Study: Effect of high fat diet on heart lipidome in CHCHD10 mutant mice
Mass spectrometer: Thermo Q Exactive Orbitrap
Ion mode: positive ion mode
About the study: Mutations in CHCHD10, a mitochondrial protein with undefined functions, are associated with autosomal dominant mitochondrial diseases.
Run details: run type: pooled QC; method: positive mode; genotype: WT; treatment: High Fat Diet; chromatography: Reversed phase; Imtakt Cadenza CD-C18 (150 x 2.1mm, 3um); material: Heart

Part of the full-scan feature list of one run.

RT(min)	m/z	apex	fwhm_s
18.25	783.5705	9.1e6	16
18.25	799.6018	4.8e6	8
18.25	609.5232	4.0e6	8
18.25	798.5407	2.0e6	6
18.25	512.5304	2.0e6	6
18.27	605.5494	4.2e6	9
18.27	780.5887	3.8e6	10
18.27	882.6052	2.8e6	12
18.27	606.5527	2.7e6	9
18.31	781.5923	3.5e6	9
18.34	734.6105	4.1e6	5
18.36	811.7045	7.4e6	5
18.40	848.5566	2.7e6	9
18.42	862.6305	4.1e6	13
18.44	730.5378	2.9e6	8
18.49	369.3507	3.0e6	8
18.49	807.5722	2.7e6	12
18.49	785.5880	2.6e6	13
18.49	766.5729	2.6e6	8
18.51	893.6720	7.0e6	12
18.53	770.6051	4.9e6	9
18.55	819.5709	7.5e6	10
18.55	879.6569	2.1e6	5
18.55	794.6372	2.0e6	12
18.57	778.5718	7.6e6	13
18.57	815.6233	5.5e6	13
18.62	579.5344	4.4e6	9
18.64	383.3305	1.0e6	9
18.66	787.7210	4.4e6	10
18.66	816.5739	4.4e6	14
18.70	738.5415	3.6e6	10
18.70	749.5877	3.5e6	11
18.72	824.5544	4.2e6	12
18.76	780.5505	6.5e6	9
18.76	728.5545	3.0e6	14
18.76	702.5431	2.1e6	4
18.76	798.5954	2.1e6	9
18.76	767.5394	1.8e6	8
18.79	692.5210	6.4e6	8
18.79	832.5821	3.6e6	6
18.79	772.5238	2.7e6	6
18.81	809.6499	6.4e6	9
18.81	783.5719	3.1e6	9
18.81	785.5863	2.6e6	5
18.81	513.5365	2.3e6	9
18.81	841.5776	1.2e6	9
18.83	631.5655	4.6e6	7
18.83	736.5750	4.5e6	14
18.83	577.5188	2.2e6	9
18.85	846.6347	3.2e6	6
18.85	803.5779	8.3e5	5
18.89	869.6706	7.4e6	11
18.89	855.6568	3.2e6	14
18.89	784.6640	1.8e6	7
18.91	823.6377	7.4e6	18
18.91	806.5086	2.7e6	9
18.93	1048.8218	3.0e6	10
18.95	738.5430	7.8e6	11
18.95	856.6581	2.1e6	12
18.97	632.5234	9.5e5	9
18.99	791.5359	7.7e6	16
18.99	764.5592	5.5e6	10
18.99	341.3046	9.6e5	14
19.01	653.5492	4.3e6	11
19.01	651.5313	7.2e5	10
19.03	858.5966	3.7e6	8
19.03	725.5296	1.7e6	7
19.05	728.6005	1.8e6	6
19.05	821.5843	8.3e5	10
19.07	647.5026	2.0e6	7
19.09	772.5759	4.4e6	7
19.09	724.5269	2.9e6	18
19.09	809.5855	2.0e6	28
19.09	848.6139	1.9e6	19
19.09	767.5738	6.9e5	12
19.09	550.6274	6.8e5	10
19.11	792.6250	4.7e6	7
19.11	786.6741	2.1e6	11
19.13	764.6143	2.5e6	7
19.13	708.5555	2.3e6	9
19.13	793.5890	7.5e5	27
19.15	829.6779	9.1e6	10
19.15	797.6534	5.6e6	9
19.15	845.6733	3.0e6	7
19.15	745.4871	2.4e6	7
19.15	759.6330	1.1e6	15
19.17	513.5363	5.9e5	9
19.19	582.5083	7.0e6	10
19.19	526.2926	3.8e6	12
19.21	877.6766	6.0e6	10
19.21	805.5821	1.9e6	7
19.21	547.4711	6.5e5	11
19.23	1004.7938	4.5e6	9
19.23	508.2817	4.3e6	10
19.23	755.5664	3.8e6	11
19.23	814.5100	2.7e6	10
19.23	777.4654	2.1e6	6
19.23	641.5136	1.5e6	8
19.25	385.2732	4.3e6	11
19.25	777.6205	4.2e6	7
